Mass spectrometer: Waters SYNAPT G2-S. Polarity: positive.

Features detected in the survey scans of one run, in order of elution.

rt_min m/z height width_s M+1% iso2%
4.11 159.116 3.2e2 2 - -
4.11 133.065 3.2e2 2 - -
4.12 79.054 2.6e2 2 - -
4.13 221.152 3.1e2 2 - -
4.13 187.126 2.8e2 3 - -
4.13 119.087 3.5e2 5 - -
4.13 356.068 3.3e2 1 - -
4.13 105.070 2.4e2 1 - -
4.13 175.147 2.6e2 2 - -
4.14 357.068 2.7e2 1 - -
4.14 199.182 2.8e2 4 - -
4.14 430.084 2.6e2 1 - -
4.15 445.117 2.6e2 3 - -
4.15 136.076 2.9e2 2 - -
4.18 519.134 3.3e2 4 - -
4.18 177.090 3.2e2 2 - -
4.18 121.064 2.8e2 4 - -
4.18 107.049 2.4e2 3 - -
4.18 105.069 3.2e2 3 - -
4.18 159.119 3.0e2 3 - -
4.19 221.156 3.3e2 3 - -
4.19 91.055 2.7e2 3 - -
4.19 235.170 2.6e2 3 - -
4.19 178.131 3.0e2 3 - -
4.20 445.125 2.8e2 3 - -
4.20 119.085 3.7e2 3 - -
4.20 199.181 2.8e2 1 - -
4.21 430.085 3.2e2 1 - -
4.21 356.066 2.7e2 1 - -
4.21 91.055 2.6e2 1 - -
4.21 179.063 2.6e2 5 - -
4.22 505.110 2.4e2 2 - -
4.23 235.168 2.8e2 2 - -
4.23 431.087 2.6e2 1 - -
4.23 220.182 3.1e2 2 - -
4.23 136.021 2.5e2 1 - -
4.23 199.180 2.8e2 1 - -
4.23 503.099 2.4e2 2 - -
4.23 519.137 3.6e2 1 - -
4.23 117.069 2.7e2 1 - -
4.24 163.076 4.1e2 2 - -
4.24 105.070 3.0e2 1 - -
4.24 221.133 2.9e2 2 - -
4.24 145.101 2.7e2 1 - -
4.25 283.048 3.3e2 1 - -
4.25 130.031 2.5e2 1 - -
4.26 187.126 3.9e2 1 - -
4.26 445.119 3.8e2 1 - -
4.26 341.014 2.9e2 1 - -
4.26 251.166 2.6e2 1 - -
4.27 131.086 2.6e2 1 - -
4.28 203.178 2.8e2 1 - -
4.28 91.054 2.8e2 1 - -
4.28 221.153 3.2e2 1 - -
4.28 105.070 2.9e2 1 - -
4.29 105.034 4.0e2 1 - -
4.29 117.070 3.2e2 1 - -
4.29 504.105 3.2e2 1 48 37
4.29 179.064 3.4e2 1 - -
4.30 159.114 3.4e2 2 - -
4.30 199.181 2.7e2 1 - -
4.30 91.054 2.5e2 2 - -
4.30 158.096 2.9e2 2 - -
4.31 133.064 3.9e2 1 - -
4.31 355.066 4.3e2 2 - -
4.31 235.169 3.2e2 1 - -
4.31 266.151 2.6e2 1 - -
4.32 174.128 3.4e2 1 - -
4.32 119.085 3.1e2 1 - -
4.32 159.119 2.8e2 1 - -
4.32 504.103 2.6e2 2 - -
4.32 341.015 2.6e2 1 - -
4.32 161.132 3.3e2 1 - -
4.33 520.139 3.1e2 1 - -
4.33 430.087 2.5e2 1 14 -
4.33 355.072 3.7e2 1 - -
4.34 159.119 2.6e2 1 - -
4.34 149.060 2.4e2 1 - -
4.34 280.096 2.4e2 2 - -
4.36 445.116 3.8e2 4 - -
4.36 91.055 2.9e2 3 - -
4.39 123.044 2.6e2 3 - -
4.39 199.182 3.3e2 3 - -
4.39 179.064 2.9e2 2 - -
4.40 504.105 3.4e2 3 - -
4.41 122.060 4.4e2 1 - -
4.41 445.121 2.6e2 1 - -
4.41 177.090 3.3e2 1 - -
4.41 199.180 2.6e2 1 - -
4.41 133.064 2.9e2 1 - -
4.42 519.136 4.0e2 1 - -
4.42 282.051 2.7e2 1 - -
4.42 119.085 4.0e2 1 - -
4.42 213.160 2.7e2 1 - -
4.42 235.168 2.8e2 3 - -
4.43 105.033 3.9e2 2 - -
4.43 503.099 4.2e2 1 - -
4.43 79.054 2.8e2 2 - -
4.43 504.098 2.5e2 1 - -
4.44 159.117 3.4e2 1 - -
4.44 163.077 3.4e2 2 - -
4.45 199.179 2.8e2 1 - -
4.45 445.118 3.8e2 1 - -
4.46 130.030 2.4e2 2 - -
4.46 371.102 2.7e2 1 18 -
4.48 159.115 3.0e2 3 - -
4.48 520.137 2.6e2 2 - -
4.50 199.179 2.7e2 1 - -
4.50 115.054 2.8e2 1 - -
4.50 519.130 2.6e2 2 - -
4.51 174.127 2.8e2 1 - -
4.51 235.168 4.0e2 1 - -
4.51 220.175 3.5e2 1 - -
4.51 445.121 3.8e2 1 - -
4.51 136.020 2.4e2 1 - -
4.51 139.039 2.4e2 1 - -
4.53 174.127 2.7e2 1 - -
4.53 445.115 2.4e2 4 - -
4.54 341.017 2.8e2 1 - -
4.54 119.086 3.8e2 1 - -
4.55 503.101 3.3e2 3 - -
4.55 519.133 3.2e2 1 - -
4.55 105.033 2.9e2 2 - -
4.55 199.179 2.8e2 1 - -
4.55 136.075 2.4e2 1 - -
4.55 163.074 2.7e2 3 - -
4.55 191.144 3.0e2 1 - -
4.56 179.062 3.1e2 5 - -
4.56 199.180 2.7e2 1 - -
4.56 504.106 3.5e2 3 - -
4.57 163.075 3.9e2 2 - -
4.60 122.061 4.4e2 3 - -
4.60 519.136 3.4e2 4 - -
4.60 429.084 3.1e2 3 - -
4.60 235.171 2.6e2 3 - -
4.60 429.088 3.7e2 3 - -
4.61 430.089 2.7e2 1 - -
4.61 109.101 2.5e2 1 - -
4.62 178.131 3.3e2 1 - -
4.62 163.075 3.2e2 2 - -
4.62 133.101 2.4e2 1 - -
4.63 199.182 2.8e2 3 - -
4.63 119.086 3.1e2 1 - -
4.63 136.076 3.4e2 2 - -
4.63 133.066 3.1e2 2 - -
4.64 235.167 3.4e2 1 - -
4.64 251.121 3.3e2 1 - -
4.65 89.072 2.7e2 1 - -
4.65 179.062 3.8e2 2 - -
4.65 503.104 3.7e2 4 - -
4.65 429.084 3.7e2 2 - -
4.66 520.137 3.0e2 1 - -
4.66 341.016 2.7e2 1 - -
4.66 79.054 2.5e2 1 - -
4.66 519.139 2.5e2 2 - -
4.66 180.110 2.4e2 1 - -
4.67 173.154 2.7e2 1 - -
4.67 117.070 2.8e2 2 - -
4.67 107.088 2.8e2 1 - -
4.68 187.126 3.6e2 1 - -
4.68 199.178 3.2e2 2 - -
4.68 174.128 2.5e2 2 - -
4.68 175.147 2.7e2 1 - -
4.68 121.064 2.4e2 1 - -
4.70 279.094 4.4e2 1 - -
4.70 123.043 2.9e2 1 - -
4.70 130.032 3.9e2 1 - -
4.70 161.132 2.7e2 2 - -
4.70 91.054 2.9e2 1 - -
4.70 179.063 2.7e2 3 - -
4.71 159.116 3.5e2 1 - -
4.71 445.118 3.0e2 4 - -
4.71 429.083 3.6e2 2 - -
4.72 520.136 2.5e2 2 - -
4.72 519.138 2.4e2 1 - -
4.73 355.071 4.2e2 1 - -
4.73 162.098 2.4e2 3 - -
4.73 107.086 2.5e2 1 - -
4.75 147.081 2.7e2 1 - -
4.75 133.064 4.4e2 2 - -
4.75 355.068 3.9e2 2 - -
4.75 105.033 3.2e2 4 - -
4.75 159.116 2.9e2 1 - -
4.76 123.044 2.5e2 1 - -
4.76 429.083 3.5e2 4 43 31
4.76 235.169 3.4e2 5 - -
4.78 445.115 3.3e2 4 - -
4.80 79.054 2.6e2 2 - -
4.80 165.090 2.4e2 3 - -
4.81 179.061 2.9e2 2 - -
4.81 121.065 3.0e2 3 - -
4.82 119.085 2.9e2 5 - -
4.82 163.075 2.9e2 5 - -
4.83 179.063 2.7e2 1 - -
4.83 136.076 3.3e2 1 - -
4.83 122.060 3.5e2 2 - -
4.83 131.085 2.4e2 3 - -
4.83 121.065 3.0e2 1 - -
4.84 220.111 3.1e2 1 - -
4.84 205.160 2.8e2 1 - -
4.84 429.085 4.1e2 2 - -
4.84 117.070 2.6e2 1 - -
4.85 119.088 3.1e2 1 - -
4.85 130.030 2.5e2 2 - -
4.85 148.041 2.8e2 1 - -
4.85 199.180 2.6e2 3 - -
4.87 279.088 2.6e2 1 - -
4.87 504.104 3.9e2 2 - -
4.88 163.074 3.8e2 1 - -
4.88 122.061 3.2e2 1 - -
4.89 174.127 2.4e2 1 - -
4.89 519.138 3.6e2 2 - -
4.89 445.121 3.2e2 1 37 -
4.90 119.085 3.8e2 1 - -
4.90 235.168 3.5e2 1 - -
4.91 220.178 4.1e2 1 - -
4.91 159.119 3.2e2 1 - -
4.91 105.033 4.0e2 3 - -
4.92 445.117 4.3e2 1 21 -
4.92 179.063 3.5e2 5 - -
4.92 159.115 3.2e2 4 - -
4.92 161.133 2.9e2 1 - -
4.93 173.132 2.7e2 2 - -
4.93 136.021 3.2e2 1 - -
4.93 505.101 2.6e2 2 - -
4.93 282.049 2.6e2 1 - -
4.93 235.169 4.0e2 1 - -
4.93 356.074 2.6e2 2 - -
4.93 205.160 2.4e2 2 - -
4.93 519.130 2.4e2 1 - -
4.94 220.178 2.6e2 2 - -
4.94 130.031 2.4e2 1 - -
4.96 105.069 2.6e2 1 - -
4.96 163.076 3.3e2 3 - -
4.97 122.059 3.1e2 1 - -
4.97 105.071 2.8e2 2 - -
4.97 159.116 3.5e2 2 - -
4.97 235.165 2.8e2 1 - -
4.97 221.155 2.7e2 3 - -
4.97 162.099 2.6e2 1 - -
4.97 105.035 2.4e2 1 - -
5.01 133.064 3.3e2 4 - -
5.01 177.089 2.8e2 3 - -
5.01 163.074 2.7e2 2 - -
5.01 95.086 2.4e2 2 - -
5.01 170.093 3.0e2 2 - -
5.01 174.126 2.9e2 2 - -
5.02 125.059 3.0e2 3 - -
5.02 199.178 2.9e2 7 - -
5.02 519.131 4.0e2 1 - -
5.02 158.095 2.6e2 1 - -
5.02 505.091 3.1e2 1 - -
5.03 504.102 3.2e2 2 - -
5.03 89.070 2.5e2 1 - -
5.04 105.032 3.7e2 1 - -
5.04 119.084 3.4e2 2 - -
5.04 179.063 4.4e2 2 - -
5.04 163.073 3.0e2 3 - -
5.05 79.053 2.6e2 2 - -
5.05 235.166 2.9e2 1 - -
5.05 171.098 2.4e2 1 - -
5.06 445.113 3.3e2 4 - -
5.06 105.032 2.8e2 3 - -
5.06 133.063 4.2e2 1 - -
5.06 136.073 2.4e2 1 - -
5.07 161.130 3.4e2 1 - -
5.08 131.084 2.4e2 1 - -
5.08 187.122 2.6e2 1 - -
5.09 235.167 3.1e2 2 - -
5.09 117.068 2.7e2 2 - -
5.09 279.087 3.0e2 1 - -
5.09 150.026 2.9e2 2 - -
5.10 133.063 3.6e2 1 - -
5.10 119.085 2.6e2 2 - -
5.10 136.021 2.4e2 1 - -
5.11 121.063 2.6e2 2 - -
5.11 235.167 3.0e2 1 - -
5.12 355.062 3.1e2 1 - -
5.12 129.067 2.7e2 2 - -
5.12 177.088 2.7e2 1 - -
5.12 504.098 3.6e2 1 - -
5.12 519.130 2.9e2 2 - -
5.12 172.153 2.7e2 1 - -
5.12 179.062 2.7e2 3 - -
5.12 169.086 2.5e2 1 - -
5.13 105.031 2.7e2 2 - -
5.13 158.095 2.8e2 1 - -
5.14 121.065 2.6e2 1 - -
5.14 220.177 3.2e2 3 - -
5.14 445.115 2.7e2 1 - -
5.15 141.066 2.8e2 1 - -
5.15 122.059 4.1e2 1 - -
5.15 356.066 2.6e2 1 - -
5.15 195.102 2.5e2 1 - -
5.16 131.085 2.7e2 1 - -
5.16 445.108 2.7e2 1 - -
5.16 186.182 2.7e2 2 - -
5.17 119.084 3.0e2 2 - -
5.17 133.063 4.2e2 1 - -
5.17 121.064 3.0e2 1 - -
5.18 117.069 3.6e2 1 - -
5.18 177.088 2.6e2 3 - -
5.18 429.086 2.9e2 2 - -
5.18 519.132 3.5e2 3 - -
5.18 159.115 3.1e2 3 - -
5.18 504.101 2.7e2 2 - -
5.22 105.033 4.4e2 3 - -
5.22 187.124 2.6e2 3 - -
5.22 158.094 2.6e2 2 - -
5.23 145.100 3.1e2 1 - -
5.23 199.180 2.5e2 4 - -
5.23 221.151 2.8e2 1 - -
5.23 158.096 2.7e2 4 - -
5.23 520.132 2.5e2 1 - -
5.23 161.132 2.5e2 1 - -
5.24 104.048 2.8e2 1 - -
5.24 105.069 2.6e2 1 - -
5.24 445.119 2.7e2 1 - -
5.24 121.064 2.5e2 1 - -
5.25 179.062 3.5e2 5 - -
5.25 79.053 2.4e2 1 - -
5.25 105.033 3.1e2 3 - -
5.26 355.065 4.2e2 3 - -
5.26 162.096 3.3e2 2 - -
5.26 133.063 2.6e2 1 - -
5.26 119.084 3.2e2 2 - -
5.26 221.150 3.0e2 1 - -
5.26 187.125 2.6e2 1 - -
5.27 178.128 3.4e2 1 - -
5.27 95.087 2.8e2 1 - -
5.28 158.095 3.3e2 1 - -
5.28 235.169 3.0e2 1 - -
5.28 519.131 2.8e2 2 - -
5.28 83.085 3.2e2 1 - -
5.28 171.136 2.4e2 2 - -
5.29 159.135 3.1e2 1 - -
5.29 117.068 2.6e2 1 - -
5.30 79.055 3.1e2 1 - -
5.30 235.165 3.8e2 2 - -
5.30 89.069 3.0e2 1 - -
5.31 122.059 3.1e2 2 - -
5.31 255.209 2.5e2 1 - -
5.31 505.097 3.0e2 1 - -
5.32 163.074 3.7e2 2 - -
5.32 220.178 3.4e2 1 - -
5.33 105.032 4.0e2 2 - -
5.33 429.084 3.2e2 1 - -
5.33 503.095 3.8e2 2 - -
5.33 187.125 2.7e2 1 - -
5.33 159.115 2.5e2 1 - -
5.34 163.109 2.4e2 1 - -
5.35 266.147 2.7e2 1 - -
5.35 88.021 2.5e2 1 - -
5.35 445.113 3.1e2 1 - -
5.35 79.054 2.6e2 1 - -
5.36 133.065 3.8e2 1 - -
5.36 163.074 3.7e2 2 - -
5.36 221.151 3.2e2 3 - -
5.36 89.071 2.5e2 1 - -
5.37 105.068 3.0e2 1 - -
5.37 179.064 2.4e2 3 - -
5.37 519.134 3.6e2 2 - -
5.37 445.113 2.9e2 1 - -
5.38 174.127 2.7e2 4 - -
5.38 105.032 3.9e2 1 - -
5.39 133.063 3.3e2 4 - -
5.42 504.104 4.4e2 2 - -
5.42 519.132 2.6e2 3 - -
5.43 149.026 2.8e2 3 - -
5.44 121.101 2.4e2 1 - -
5.45 429.086 3.2e2 4 - -
5.45 163.075 2.8e2 3 - -
5.45 105.070 2.6e2 1 - -
5.45 445.114 3.2e2 2 - -
5.47 355.069 4.0e2 2 - -
5.47 117.071 3.9e2 1 - -
5.47 177.091 2.5e2 1 - -
5.48 119.085 3.2e2 2 - -
5.48 145.101 2.6e2 1 - -
5.48 95.049 2.4e2 2 - -
5.48 503.100 3.7e2 1 - -
5.48 122.060 3.3e2 4 - -
5.48 219.171 4.3e2 1 - -
5.48 199.180 3.4e2 4 - -
5.48 504.097 2.6e2 1 - -
5.48 203.179 2.5e2 1 - -
5.49 133.064 3.6e2 1 - -
5.49 429.088 3.4e2 1 - -
5.49 504.110 3.3e2 1 - -
5.49 159.116 3.1e2 1 - -
5.50 179.066 3.6e2 1 - -
5.50 505.105 3.3e2 1 - -
5.50 235.169 3.2e2 2 - -
5.50 221.154 3.1e2 1 - -
5.50 266.149 2.4e2 2 - -
5.51 282.050 2.5e2 1 - -
5.51 169.087 2.4e2 1 - -
5.51 145.101 3.0e2 1 - -
5.52 161.133 2.5e2 1 - -
5.52 105.033 4.0e2 2 - -
